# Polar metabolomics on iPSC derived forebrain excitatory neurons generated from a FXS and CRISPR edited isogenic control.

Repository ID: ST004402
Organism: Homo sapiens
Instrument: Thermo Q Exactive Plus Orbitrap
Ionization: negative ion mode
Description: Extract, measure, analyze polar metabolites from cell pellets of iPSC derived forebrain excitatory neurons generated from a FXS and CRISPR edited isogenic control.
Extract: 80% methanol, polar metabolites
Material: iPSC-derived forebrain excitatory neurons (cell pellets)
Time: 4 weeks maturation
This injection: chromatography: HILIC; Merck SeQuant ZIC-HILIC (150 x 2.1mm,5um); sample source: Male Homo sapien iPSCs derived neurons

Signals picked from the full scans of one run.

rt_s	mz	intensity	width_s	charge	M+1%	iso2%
144	110.071	3.8e4	7	-	-	-
144	271.083	3.5e4	10	-	-	-
144	253.072	3.3e4	9	-	-	-
144	243.051	3.2e4	10	-	-	-
144	229.108	1.1e5	10	-	-	-
146	415.140	2.1e5	7	1	26	-
146	163.075	2.1e5	17	-	-	-
146	181.086	1.1e5	12	-	-	-
146	165.018	9.3e4	12	-	-	-
146	106.980	9.2e4	17	-	-	-
146	115.002	7.8e4	12	-	-	-
146	213.113	7.0e4	9	-	-	-
146	245.139	5.5e4	12	-	-	-
146	107.049	5.5e4	17	-	-	-
146	167.070	5.1e4	7	-	-	-
146	137.939	5.0e4	6	-	-	-
146	350.027	3.3e4	6	-	-	-
146	287.150	3.2e4	13	-	-	-
147	301.121	2.1e5	9	1	22	-
147	447.130	1.2e5	7	1	29	-
147	195.066	9.6e4	20	-	-	-
147	243.087	6.7e4	20	-	-	-
147	175.097	5.6e4	6	-	-	-
147	206.068	4.6e4	9	-	-	-
147	148.070	4.3e4	12	-	-	-
147	239.093	3.8e4	20	-	-	-
147	273.125	4.9e4	7	-	-	-
147	228.160	4.9e4	6	-	-	-
147	431.229	4.1e4	7	-	-	-
148	215.092	2.5e5	9	-	-	-
148	360.239	1.2e5	6	-	-	-
148	151.075	1.1e5	13	-	-	-
148	153.091	6.8e4	9	-	-	-
148	123.066	6.8e4	14	-	-	-
148	145.086	6.1e4	7	-	-	-
148	257.103	5.4e4	19	-	-	-
148	176.065	3.8e4	7	-	-	-
148	289.130	3.5e4	10	-	-	-
149	285.126	2.4e5	6	1	17	-
150	917.481	2.4e5	7	2	88	-
